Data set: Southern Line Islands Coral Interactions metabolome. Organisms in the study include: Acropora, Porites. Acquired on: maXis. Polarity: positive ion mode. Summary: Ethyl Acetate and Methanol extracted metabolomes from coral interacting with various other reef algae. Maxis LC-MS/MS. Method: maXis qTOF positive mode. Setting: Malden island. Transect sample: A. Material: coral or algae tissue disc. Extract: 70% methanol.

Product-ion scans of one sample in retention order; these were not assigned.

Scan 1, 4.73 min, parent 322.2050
- 105.068	23%
- 113.056	21%
- 144.070	26%
- 148.082	21%
- 152.064	23%
- 164.920	32%
- 189.115	22%
- 238.052	23%
- 242.160	22%
- 246.148	34%
- 246.189	25%
- 264.159	100%
- 265.190	23%
- 300.908	24%

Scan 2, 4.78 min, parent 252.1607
- 141.043	81%
- 142.971	81%
- 144.075	68%
- 144.953	68%
- 153.089	84%
- 160.032	82%
- 175.071	68%
- 176.002	92%
- 180.942	82%
- 216.934	79%
- 218.195	68%
- 219.936	100%
- 225.165	73%
- 234.954	84%

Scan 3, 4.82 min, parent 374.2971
- 80.978	100%
- 83.027	75%
- 111.119	73%
- 137.137	77%
- 203.056	98%
- 217.949	89%
- 234.056	94%
- 301.136	80%
- 311.875	73%
- 318.215	98%
- 318.664	77%
- 325.985	78%
- 326.964	72%
- 336.881	78%

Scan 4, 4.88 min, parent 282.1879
- 120.952	37%
- 141.031	33%
- 141.071	30%
- 142.049	30%
- 158.092	30%
- 169.087	30%
- 180.078	35%
- 183.085	32%
- 184.112	100%
- 185.113	62%
- 194.097	30%
- 210.136	33%
- 212.930	34%
- 223.933	39%

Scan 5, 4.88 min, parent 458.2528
- 68.086	38%
- 95.088	46%
- 127.031	49%
- 128.033	50%
- 263.075	45%
- 319.147	43%
- 323.224	39%
- 331.211	56%
- 342.931	37%
- 343.198	37%
- 355.188	100%
- 369.140	42%
- 389.250	70%
- 412.330	43%

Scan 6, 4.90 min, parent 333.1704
- 98.029	51%
- 138.038	60%
- 169.066	61%
- 178.074	51%
- 201.044	48%
- 209.052	59%
- 229.070	56%
- 232.177	48%
- 243.161	59%
- 252.884	49%
- 281.928	48%
- 302.183	51%
- 303.853	60%
- 320.169	100%

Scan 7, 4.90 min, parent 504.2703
- 140.075	93%
- 173.114	77%
- 278.114	71%
- 281.887	77%
- 351.834	85%
- 368.100	85%
- 369.847	84%
- 394.904	72%
- 413.021	84%
- 418.827	74%
- 427.064	90%
- 464.254	80%
- 501.234	74%
- 502.464	100%

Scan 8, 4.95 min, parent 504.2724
- 124.080	78%
- 136.078	100%
- 145.104	91%
- 151.093	75%
- 225.105	97%
- 266.034	88%
- 295.180	85%
- 313.818	90%
- 342.986	83%
- 418.817	81%
- 448.834	85%
- 456.154	100%
- 483.275	90%
- 488.989	75%

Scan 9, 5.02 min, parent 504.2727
- 178.065	76%
- 198.996	100%
- 218.225	87%
- 259.123	80%
- 263.092	80%
- 337.846	76%
- 342.854	93%
- 354.902	85%
- 365.859	95%
- 408.154	76%
- 411.389	80%
- 462.344	96%
- 486.234	95%
- 486.274	91%

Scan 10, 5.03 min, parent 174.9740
- 99.932	46%
- 105.032	51%
- 114.105	64%
- 120.952	40%
- 134.941	53%
- 136.973	54%
- 138.954	63%
- 140.960	62%
- 147.091	48%
- 156.036	53%
- 156.960	100%
- 160.100	48%
- 165.020	46%
- 174.970	48%

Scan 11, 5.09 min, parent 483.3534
- 105.074	44%
- 140.073	35%
- 158.078	49%
- 185.140	39%
- 211.153	41%
- 255.184	38%
- 315.884	50%
- 319.246	37%
- 320.251	44%
- 335.409	38%
- 337.107	42%
- 337.249	41%
- 367.165	36%
- 412.282	100%

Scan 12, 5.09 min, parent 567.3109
- 295.213	32%
- 337.209	36%
- 366.213	31%
- 378.870	32%
- 414.835	32%
- 420.244	100%
- 421.248	32%
- 446.716	38%
- 461.295	38%
- 461.663	34%
- 466.414	38%
- 533.283	36%
- 564.379	34%
- 565.336	32%

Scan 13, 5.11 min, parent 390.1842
- 98.057	61%
- 113.006	36%
- 135.003	42%
- 144.067	100%
- 209.110	39%
- 243.152	38%
- 250.951	47%
- 260.171	43%
- 291.064	41%
- 343.901	38%
- 345.890	48%
- 346.901	69%
- 356.193	60%
- 388.306	45%

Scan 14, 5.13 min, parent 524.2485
- 168.976	49%
- 189.014	46%
- 212.155	58%
- 281.113	54%
- 311.098	46%
- 337.245	47%
- 348.088	51%
- 375.878	48%
- 382.922	50%
- 411.199	47%
- 427.513	52%
- 429.021	46%
- 521.305	48%
- 524.249	100%

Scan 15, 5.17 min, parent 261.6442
- 99.055	63%
- 147.115	89%
- 152.071	77%
- 172.064	65%
- 186.113	69%
- 190.080	70%
- 200.915	70%
- 221.086	64%
- 222.137	78%
- 223.151	72%
- 228.107	69%
- 244.931	100%
- 247.182	75%
- 253.144	71%

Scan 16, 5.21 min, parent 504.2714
- 255.168	17%
- 285.085	17%
- 332.170	15%
- 335.151	14%
- 354.306	14%
- 360.367	15%
- 406.960	15%
- 417.336	16%
- 472.425	13%
- 486.256	14%
- 487.239	14%
- 491.316	13%
- 502.449	22%
- 504.264	100%

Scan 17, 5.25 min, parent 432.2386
- 112.024	19%
- 149.026	20%
- 205.162	49%
- 206.159	21%
- 220.062	18%
- 231.055	19%
- 244.171	26%
- 246.194	33%
- 261.206	19%
- 311.159	20%
- 312.160	20%
- 329.166	100%
- 330.163	23%
- 388.240	27%

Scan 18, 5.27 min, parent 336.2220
- 105.066	28%
- 127.031	27%
- 129.055	28%
- 134.058	28%
- 165.130	29%
- 169.110	27%
- 209.076	28%
- 221.177	30%
- 228.066	26%
- 254.082	33%
- 260.162	85%
- 261.168	40%
- 278.176	100%
- 279.183	27%

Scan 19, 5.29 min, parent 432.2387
- 127.032	18%
- 133.086	16%
- 162.078	16%
- 201.081	17%
- 233.125	19%
- 244.174	16%
- 252.100	17%
- 261.135	19%
- 297.980	16%
- 301.136	30%
- 329.169	100%
- 342.854	16%
- 388.244	20%
- 389.242	17%

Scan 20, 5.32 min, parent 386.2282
- 109.109	29%
- 119.088	31%
- 137.069	29%
- 144.069	40%
- 170.012	30%
- 172.889	28%
- 179.121	28%
- 183.067	100%
- 201.078	48%
- 219.090	82%
- 220.092	36%
- 237.101	68%
- 283.139	29%
- 342.184	32%

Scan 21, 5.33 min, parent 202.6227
- 101.958	68%
- 103.056	75%
- 110.978	60%
- 115.989	75%
- 128.985	57%
- 149.029	60%
- 163.027	60%
- 170.964	69%
- 177.060	63%
- 181.012	62%
- 182.001	58%
- 183.062	100%
- 196.114	77%
- 201.085	68%

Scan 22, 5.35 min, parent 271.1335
- 129.053	39%
- 133.104	50%
- 148.015	39%
- 152.914	39%
- 168.089	40%
- 183.071	55%
- 202.086	51%
- 207.029	48%
- 219.097	48%
- 237.107	100%
- 245.114	42%
- 250.897	39%
- 255.095	43%
- 269.146	45%

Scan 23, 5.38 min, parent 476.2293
- 141.019	32%
- 162.075	36%
- 194.129	35%
- 217.141	32%
- 231.144	33%
- 250.175	80%
- 307.022	35%
- 328.188	33%
- 355.188	41%
- 357.206	34%
- 373.195	74%
- 375.215	56%
- 432.230	100%
- 434.210	41%

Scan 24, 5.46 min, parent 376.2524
- 105.071	24%
- 149.136	24%
- 150.093	33%
- 178.129	26%
- 181.124	27%
- 234.041	24%
- 246.138	33%
- 259.931	28%
- 260.917	31%
- 261.921	27%
- 273.142	27%
- 300.227	35%
- 318.208	100%
- 319.055	26%

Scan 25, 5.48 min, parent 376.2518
- 144.066	41%
- 144.975	37%
- 164.919	42%
- 170.033	39%
- 179.065	47%
- 185.119	46%
- 219.108	41%
- 257.093	46%
- 293.324	37%
- 300.196	89%
- 300.231	100%
- 318.210	89%
- 319.891	37%
- 355.083	44%

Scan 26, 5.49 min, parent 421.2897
- 105.072	33%
- 133.105	34%
- 142.026	36%
- 145.107	38%
- 207.027	34%
- 209.071	35%
- 236.961	33%
- 240.927	35%
- 241.158	33%
- 248.084	33%
- 262.253	100%
- 293.866	32%
- 350.883	33%
- 418.505	37%

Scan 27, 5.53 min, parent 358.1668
- 131.000	36%
- 131.060	29%
- 156.037	100%
- 165.043	28%
- 173.007	28%
- 191.033	28%
- 195.040	27%
- 221.086	28%
- 228.056	30%
- 229.061	31%
- 250.286	32%
- 252.122	28%
- 288.171	32%
- 298.159	28%

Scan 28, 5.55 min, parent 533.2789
- 129.954	50%
- 158.091	39%
- 274.897	40%
- 276.110	40%
- 291.091	42%
- 355.960	41%
- 397.130	42%
- 398.989	41%
- 416.937	40%
- 433.964	56%
- 461.757	47%
- 516.856	40%
- 531.221	40%
- 533.271	100%

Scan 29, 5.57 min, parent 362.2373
- 150.093	20%
- 182.106	19%
- 218.104	17%
- 247.185	15%
- 258.180	32%
- 286.179	85%
- 286.216	100%
- 287.182	19%
- 287.219	20%
- 288.193	18%
- 304.189	97%
- 305.195	23%
- 316.225	15%
- 330.203	33%

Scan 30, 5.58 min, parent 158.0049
- 91.052	29%
- 105.074	30%
- 106.959	27%
- 115.052	100%
- 116.105	15%
- 129.019	27%
- 130.075	25%
- 134.942	20%
- 143.085	21%

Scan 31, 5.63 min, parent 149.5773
- 91.054	37%
- 95.086	35%
- 96.026	45%
- 105.035	100%
- 107.077	43%
- 110.007	27%
- 111.954	32%
- 114.036	33%
- 115.054	34%
- 133.012	33%
- 133.077	41%
- 138.965	52%
- 140.035	33%
- 143.006	39%

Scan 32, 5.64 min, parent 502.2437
- 123.043	21%
- 147.115	21%
- 250.073	48%
- 263.081	25%
- 277.096	22%
- 327.191	32%
- 359.125	22%
- 361.138	21%
- 380.864	26%
- 399.213	44%
- 443.199	44%
- 456.236	43%
- 458.248	100%
- 459.252	30%

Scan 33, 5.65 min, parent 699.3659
- 109.071	30%
- 146.057	36%
- 161.116	29%
- 247.125	35%
- 288.966	34%
- 293.132	30%
- 379.173	26%
- 437.202	32%
- 535.283	28%
- 570.368	33%
- 590.357	27%
- 633.104	35%
- 696.420	35%
- 697.343	100%

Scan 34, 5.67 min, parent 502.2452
- 167.069	39%
- 197.082	41%
- 232.114	43%
- 233.112	50%
- 271.139	41%
- 271.978	43%
- 276.057	43%
- 292.825	39%
- 399.216	53%
- 437.202	41%
- 456.236	90%
- 458.251	85%
- 459.256	100%
- 468.988	42%

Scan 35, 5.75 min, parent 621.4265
- 158.099	24%
- 221.113	23%
- 258.281	29%
- 283.209	23%
- 304.124	23%
- 325.173	23%
- 345.660	23%
- 396.211	23%
- 424.035	26%
- 490.408	22%
- 523.980	24%
- 619.401	100%
- 619.448	24%
- 621.422	60%

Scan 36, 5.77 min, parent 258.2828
- 94.114	51%
- 107.050	63%
- 109.105	57%
- 116.060	49%
- 133.088	53%
- 137.954	70%
- 146.101	56%
- 151.006	46%
- 153.134	60%
- 180.145	58%
- 185.115	65%
- 200.928	100%
- 202.999	49%
- 211.113	55%

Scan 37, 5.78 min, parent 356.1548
- 156.038	100%
- 186.046	31%
- 201.039	35%
- 219.049	44%
- 228.056	69%
- 236.149	31%
- 239.055	33%
- 243.206	31%
- 275.045	45%
- 275.121	60%
- 277.141	46%
- 279.131	33%
- 293.061	42%
- 311.066	42%

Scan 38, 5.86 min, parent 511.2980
- 121.101	33%
- 133.102	36%
- 135.115	100%
- 163.144	43%
- 173.129	31%
- 186.015	26%
- 187.108	40%
- 187.152	32%
- 211.144	40%
- 215.181	32%
- 239.176	30%
- 259.160	32%
- 259.203	35%
- 341.230	25%

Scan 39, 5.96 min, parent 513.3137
- 104.108	100%
- 117.070	43%
- 132.101	54%
- 139.109	40%
- 149.131	43%
- 155.078	41%
- 161.133	38%
- 173.131	67%
- 178.110	44%
- 184.074	62%
- 241.193	60%
- 250.106	41%
- 263.123	68%
- 351.240	40%

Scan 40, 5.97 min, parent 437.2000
- 115.082	93%
- 121.105	66%
- 147.031	96%
- 177.125	67%
- 211.046	71%
- 247.094	61%
- 288.113	66%
- 303.129	100%
- 305.169	61%
- 312.145	69%
- 339.394	63%
- 362.887	66%
- 365.911	71%
- 416.234	77%

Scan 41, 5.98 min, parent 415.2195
- 119.086	100%
- 133.065	35%
- 180.049	38%
- 186.086	30%
- 193.085	32%
- 197.085	35%
- 201.061	28%
- 219.046	35%
- 225.087	32%
- 279.127	31%
- 328.108	30%
- 356.189	30%
- 357.061	30%
- 412.252	37%

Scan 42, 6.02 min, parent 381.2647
- 95.084	27%
- 119.081	27%
- 141.073	27%
- 159.994	28%
- 171.064	100%
- 173.077	55%
- 179.038	28%
- 196.106	30%
- 203.028	33%
- 263.055	30%
- 271.132	34%
- 293.060	34%
- 318.979	29%
- 381.264	56%

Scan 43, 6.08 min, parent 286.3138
- 98.974	47%
- 111.015	41%
- 122.078	40%
- 140.955	41%
- 154.063	100%
- 161.096	47%
- 172.108	50%
- 187.114	41%
- 210.090	55%
- 216.937	41%
- 217.074	44%
- 231.926	45%
- 273.158	48%
- 275.115	54%

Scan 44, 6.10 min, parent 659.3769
- 109.031	30%
- 127.040	21%
- 149.058	24%
- 149.094	23%
- 203.110	24%
- 236.984	20%
- 238.227	26%
- 243.212	21%
- 291.244	21%
- 335.253	44%
- 356.847	20%
- 382.050	29%
- 437.191	100%
- 599.264	22%

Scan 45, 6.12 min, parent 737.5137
- 236.862	74%
- 290.076	84%
- 294.230	83%
- 321.033	72%
- 335.092	76%
- 377.136	79%
- 430.105	100%
- 438.191	76%
- 477.316	88%
- 499.702	72%
- 510.086	90%
- 514.352	91%
- 665.210	84%
- 732.523	83%

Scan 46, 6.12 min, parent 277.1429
- 131.001	100%
- 131.087	37%
- 147.026	31%
- 156.036	31%
- 158.998	45%
- 170.958	30%
- 179.184	36%
- 193.082	35%
- 198.933	56%
- 204.989	31%
- 205.060	30%
- 216.941	39%
- 224.126	31%
- 234.947	49%

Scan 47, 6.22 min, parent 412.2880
- 113.061	61%
- 119.109	42%
- 120.080	43%
- 124.054	47%
- 127.001	44%
- 133.063	100%
- 135.119	50%
- 159.041	51%
- 209.075	42%
- 218.928	55%
- 238.940	50%
- 320.891	50%
- 331.230	48%
- 335.041	43%

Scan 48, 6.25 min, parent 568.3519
- 104.109	14%
- 184.073	100%
- 185.074	10%
- 259.116	7%
- 271.127	8%
- 289.148	10%
- 307.126	10%
- 351.143	7%
- 364.652	8%
- 399.028	8%
- 412.935	10%
- 480.256	9%
- 565.378	10%
- 568.344	8%

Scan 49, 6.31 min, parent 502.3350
- 104.108	32%
- 105.068	10%
- 142.976	10%
- 146.982	11%
- 242.275	11%
- 253.137	12%
- 256.164	10%
- 271.131	21%
- 280.163	11%
- 367.189	14%
- 403.686	10%
- 443.251	100%
- 444.259	34%
- 445.248	16%

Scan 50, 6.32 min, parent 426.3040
- 91.058	100%
- 116.058	54%
- 125.091	97%
- 149.014	47%
- 156.093	47%
- 161.094	52%
- 199.032	47%
- 203.076	53%
- 213.089	51%
- 217.100	47%
- 228.089	56%
- 233.094	48%
- 320.225	52%
- 358.876	47%

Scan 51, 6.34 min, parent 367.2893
- 104.107	21%
- 109.104	30%
- 117.066	20%
- 121.101	20%
- 135.080	23%
- 147.116	21%
- 163.075	20%
- 175.052	20%
- 179.145	100%
- 179.995	22%
- 184.082	21%
- 205.896	20%
- 293.208	29%
- 293.277	27%

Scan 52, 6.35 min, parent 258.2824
- 121.088	41%
- 125.976	41%
- 136.933	43%
- 140.019	42%
- 148.114	44%
- 151.010	46%
- 154.940	74%
- 171.102	44%
- 180.957	72%
- 184.069	50%
- 184.113	63%
- 199.993	42%
- 200.920	46%
- 256.203	100%

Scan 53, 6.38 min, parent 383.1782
- 104.109	14%
- 137.058	14%
- 143.090	18%
- 145.099	15%
- 161.058	13%
- 183.114	16%
- 186.097	18%
- 237.064	15%
- 271.130	100%
- 272.133	20%
- 295.200	14%
- 302.157	14%
- 367.186	13%
- 381.219	17%

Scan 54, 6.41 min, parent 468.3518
- 95.088	16%
- 104.108	100%
- 105.109	14%
- 184.072	30%
- 185.080	20%
- 202.113	19%
- 211.209	46%
- 289.840	19%
- 325.141	15%
- 335.151	20%
- 388.030	15%
- 399.168	14%
- 451.204	15%
- 468.351	17%

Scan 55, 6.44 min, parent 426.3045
- 98.987	100%
- 147.031	70%
- 150.098	53%
- 155.053	49%
- 156.031	58%
- 228.017	55%
- 237.141	51%
- 242.285	81%
- 269.114	51%
- 278.191	51%
- 284.185	63%
- 301.154	67%
- 383.144	55%
- 424.769	52%

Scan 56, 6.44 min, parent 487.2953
- 55.018	34%
- 68.979	34%
- 104.110	38%
- 127.049	37%
- 132.099	36%
- 154.096	36%
- 159.122	34%
- 242.285	95%
- 262.911	34%
- 301.160	32%
- 336.183	33%
- 426.239	36%
- 429.850	37%
- 431.258	100%

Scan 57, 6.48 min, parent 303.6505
- 103.024	57%
- 105.072	87%
- 125.062	100%
- 130.027	57%
- 132.009	62%
- 149.009	49%
- 150.029	51%
- 150.107	50%
- 158.971	49%
- 209.992	49%
- 231.181	55%
- 240.018	49%
- 240.099	91%
- 245.146	54%

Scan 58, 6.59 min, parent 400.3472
- 91.054	33%
- 119.088	34%
- 144.101	24%
- 144.122	18%
- 182.998	19%
- 196.976	19%
- 208.101	20%
- 265.077	19%
- 296.295	100%
- 297.302	26%
- 311.021	19%
- 329.259	21%
- 333.156	21%
- 361.186	19%

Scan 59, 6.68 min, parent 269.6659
- 98.983	61%
- 104.105	100%
- 112.992	33%
- 136.930	45%
- 154.939	47%
- 163.940	35%
- 176.983	65%
- 192.956	52%
- 194.993	47%
- 212.999	45%
- 215.949	54%
- 228.938	38%
- 236.978	49%
- 244.949	35%

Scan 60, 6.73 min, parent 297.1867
- 100.855	43%
- 120.956	49%
- 136.088	47%
- 136.925	66%
- 139.057	42%
- 148.956	42%
- 158.187	100%
- 159.194	45%
- 177.081	43%
- 182.998	46%
- 187.228	43%
- 214.991	47%
- 245.092	48%
- 254.977	54%

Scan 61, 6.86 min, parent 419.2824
- 109.098	8%
- 146.983	17%
- 193.077	13%
- 203.042	15%
- 205.125	9%
- 221.052	8%
- 241.201	9%
- 321.143	27%
- 321.180	8%
- 333.159	8%
- 333.202	10%
- 371.231	9%
- 417.225	12%
- 419.277	100%

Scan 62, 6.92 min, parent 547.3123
- 245.124	11%
- 271.128	29%
- 271.168	7%
- 273.147	24%
- 285.145	100%
- 286.149	23%
- 286.311	19%
- 287.153	9%
- 293.167	10%
- 297.147	12%
- 297.184	44%
- 298.184	12%
- 301.116	9%
- 302.145	8%

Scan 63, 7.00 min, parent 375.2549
- 129.069	72%
- 153.151	84%
- 176.996	69%
- 215.043	87%
- 217.173	69%
- 228.185	69%
- 241.130	76%
- 247.089	81%
- 283.015	76%
- 302.076	72%
- 318.848	71%
- 327.856	69%
- 333.240	74%
- 373.235	100%

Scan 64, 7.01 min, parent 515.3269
- 97.894	11%
- 104.112	14%
- 233.079	10%
- 265.142	12%
- 268.197	11%
- 269.134	14%
- 270.311	22%
- 271.126	39%
- 271.316	11%
- 333.201	15%
- 350.715	13%
- 459.291	43%
- 460.286	10%
- 515.321	100%

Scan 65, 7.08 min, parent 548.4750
- 127.150	8%
- 208.004	9%
- 245.074	9%
- 270.316	100%
- 271.130	6%
- 271.319	33%
- 273.144	52%
- 274.150	14%
- 297.182	25%
- 298.191	15%
- 299.160	37%
- 300.169	7%
- 301.141	94%
- 341.304	8%

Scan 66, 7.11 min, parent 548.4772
- 146.979	15%
- 270.316	62%
- 271.131	14%
- 271.319	11%
- 273.145	100%
- 274.148	22%
- 295.142	8%
- 297.183	22%
- 298.186	9%
- 299.161	92%
- 300.162	16%
- 301.141	41%
- 487.277	22%
- 488.289	14%

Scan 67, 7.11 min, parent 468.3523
- 98.983	100%
- 124.016	23%
- 127.033	27%
- 142.026	35%
- 156.031	22%
- 165.130	21%
- 180.041	25%
- 208.098	23%
- 261.161	23%
- 289.152	22%
- 299.158	31%
- 333.143	26%
- 465.315	26%
- 466.814	22%

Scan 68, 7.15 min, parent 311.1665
- 118.919	64%
- 128.062	100%
- 129.067	73%
- 137.061	84%
- 141.066	55%
- 142.085	59%
- 149.058	55%
- 153.089	56%
- 155.082	52%
- 173.065	59%
- 181.100	76%
- 239.131	56%
- 265.025	58%
- 291.893	56%

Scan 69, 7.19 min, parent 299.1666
- 117.071	67%
- 128.059	39%
- 129.068	100%
- 132.091	43%
- 143.083	70%
- 145.098	57%
- 192.095	57%
- 202.118	40%
- 207.026	41%
- 229.094	43%
- 233.039	40%
- 257.119	64%
- 275.164	40%
- 287.101	40%

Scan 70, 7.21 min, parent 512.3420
- 98.984	34%
- 106.047	44%
- 141.160	32%
- 155.010	100%
- 167.981	41%
- 173.022	95%
- 216.993	38%
- 235.134	33%
- 263.124	31%
- 286.308	29%
- 299.673	37%
- 327.136	29%
- 509.339	70%
- 510.261	32%

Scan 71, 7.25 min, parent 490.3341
- 120.967	7%
- 146.001	6%
- 163.108	4%
- 167.146	4%
- 210.185	4%
- 211.098	5%
- 237.064	4%
- 314.068	4%
- 367.315	17%
- 367.799	4%
- 368.322	5%
- 429.270	15%
- 447.284	100%
- 448.287	31%

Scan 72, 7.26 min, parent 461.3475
- 129.089	57%
- 136.931	94%
- 145.101	63%
- 149.089	62%
- 164.915	59%
- 185.126	63%
- 193.115	61%
- 209.090	100%
- 219.143	59%
- 291.101	59%
- 341.176	74%
- 377.189	59%
- 450.865	56%
- 459.273	59%

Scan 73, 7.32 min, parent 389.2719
- 104.105	61%
- 104.966	57%
- 109.109	65%
- 133.100	61%
- 140.014	59%
- 148.114	68%
- 205.123	64%
- 213.011	56%
- 217.091	56%
- 217.179	56%
- 276.130	56%
- 276.190	100%
- 317.130	59%
- 329.158	57%

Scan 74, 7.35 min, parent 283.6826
- 104.110	71%
- 106.074	69%
- 107.050	72%
- 118.923	74%
- 131.025	75%
- 133.102	62%
- 140.920	64%
- 152.991	62%
- 159.964	71%
- 184.074	62%
- 185.134	75%
- 199.068	65%
- 241.006	62%
- 273.113	100%

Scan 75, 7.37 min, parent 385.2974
- 107.970	9%
- 121.092	10%
- 124.122	10%
- 131.085	13%
- 135.054	9%
- 142.094	9%
- 145.123	10%
- 179.147	9%
- 181.051	9%
- 213.171	9%
- 233.109	9%
- 241.102	9%
- 276.131	10%
- 385.292	100%

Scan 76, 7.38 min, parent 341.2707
- 49.940	93%
- 100.079	97%
- 107.087	78%
- 119.088	79%
- 133.102	90%
- 145.118	79%
- 147.111	86%
- 153.997	83%
- 165.015	72%
- 166.126	74%
- 169.007	79%
- 197.057	86%
- 201.129	74%
- 249.198	100%

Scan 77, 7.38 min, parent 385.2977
- 136.927	15%
- 137.135	16%
- 148.108	23%
- 153.064	15%
- 154.944	15%
- 180.950	19%
- 181.148	18%
- 212.985	15%
- 245.114	16%
- 250.191	15%
- 298.878	16%
- 327.251	16%
- 327.788	17%
- 385.294	100%

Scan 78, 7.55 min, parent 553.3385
- 197.131	68%
- 209.134	81%
- 211.150	76%
- 225.160	78%
- 233.128	55%
- 250.176	51%
- 251.130	81%
- 254.128	53%
- 255.098	52%
- 262.161	53%
- 279.111	53%
- 299.159	55%
- 551.359	100%
- 553.341	55%

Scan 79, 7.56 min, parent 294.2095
- 104.054	43%
- 104.068	52%
- 105.069	53%
- 115.050	46%
- 116.062	49%
- 121.103	53%
- 123.041	50%
- 129.067	83%
- 141.071	49%
- 160.125	50%
- 171.117	100%
- 183.039	52%
- 185.024	46%
- 189.008	44%

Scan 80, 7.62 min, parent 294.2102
- 60.016	64%
- 105.068	53%
- 121.002	61%
- 121.103	66%
- 142.125	50%
- 154.942	97%
- 158.928	100%
- 162.945	49%
- 170.991	53%
- 179.081	47%
- 194.057	48%
- 196.111	49%
- 219.049	49%
- 245.046	47%

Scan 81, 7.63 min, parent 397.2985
- 109.103	57%
- 121.100	55%
- 125.096	63%
- 137.060	88%
- 143.085	43%
- 151.150	42%
- 161.088	45%
- 163.108	47%
- 171.114	41%
- 179.143	58%
- 181.119	60%
- 182.128	100%
- 197.082	46%
- 307.226	48%

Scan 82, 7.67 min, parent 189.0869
- 100.996	70%
- 115.067	52%
- 119.956	57%
- 128.027	58%
- 128.069	48%
- 128.988	100%
- 131.085	77%
- 132.996	63%
- 135.119	55%
- 155.056	46%
- 156.084	51%
- 167.033	52%
- 173.130	52%
- 184.134	46%

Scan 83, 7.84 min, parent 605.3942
- 141.076	3%
- 181.095	3%
- 205.126	4%
- 245.133	4%
- 299.172	5%
- 301.137	5%
- 301.179	20%
- 302.166	4%
- 305.164	5%
- 325.176	100%
- 326.180	14%
- 327.184	9%
- 425.308	4%
- 426.321	5%

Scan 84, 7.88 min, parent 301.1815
- 79.085	29%
- 91.054	34%
- 117.942	27%
- 119.084	26%
- 129.070	100%
- 130.075	26%
- 133.061	27%
- 137.097	34%
- 161.134	32%
- 162.102	29%
- 169.030	26%
- 193.060	35%
- 213.165	27%
- 288.161	28%

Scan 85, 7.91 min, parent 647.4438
- 181.052	11%
- 239.091	9%
- 319.223	10%
- 326.190	9%
- 327.218	19%
- 328.214	10%
- 333.280	11%
- 343.195	100%
- 344.199	18%
- 345.206	10%
- 349.210	12%
- 361.203	56%
- 587.416	10%
- 645.435	18%

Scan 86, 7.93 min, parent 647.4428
- 262.111	6%
- 327.230	10%
- 331.279	6%
- 343.196	100%
- 344.109	7%
- 344.197	35%
- 345.210	11%
- 361.209	37%
- 362.208	8%
- 363.348	7%
- 374.305	10%
- 421.256	8%
- 645.425	6%
- 645.478	7%

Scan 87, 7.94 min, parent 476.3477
- 95.088	30%
- 109.101	30%
- 179.106	38%
- 189.162	39%
- 242.161	27%
- 245.231	28%
- 305.246	41%
- 343.194	100%
- 344.195	52%
- 349.219	36%
- 361.203	74%
- 363.171	42%
- 461.321	53%
- 473.274	41%

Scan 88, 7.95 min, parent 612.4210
- 177.115	31%
- 186.128	46%
- 254.114	33%
- 309.197	29%
- 333.269	45%
- 335.176	43%
- 335.212	30%
- 337.257	48%
- 394.225	30%
- 518.397	31%
- 609.364	37%
- 609.490	41%
- 610.385	47%
- 612.413	100%

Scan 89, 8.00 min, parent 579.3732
- 131.003	11%
- 198.059	11%
- 251.100	12%
- 263.124	10%
- 291.105	12%
- 299.159	23%
- 301.175	100%
- 302.179	22%
- 319.197	11%
- 371.228	11%
- 426.293	11%
- 517.341	14%
- 561.119	14%
- 577.358	13%

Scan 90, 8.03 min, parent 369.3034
- 101.068	46%
- 139.117	41%
- 165.123	42%
- 201.017	42%
- 241.090	42%
- 266.115	44%
- 275.142	47%
- 291.112	45%
- 313.195	45%
- 321.234	43%
- 327.210	100%
- 351.155	72%
- 367.433	45%
- 369.307	58%

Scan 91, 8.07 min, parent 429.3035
- 97.103	39%
- 121.103	39%
- 132.087	47%
- 135.045	42%
- 138.141	46%
- 167.141	46%
- 169.046	39%
- 229.064	39%
- 277.262	47%
- 343.197	88%
- 375.287	45%
- 427.221	78%
- 427.307	56%
- 429.309	100%
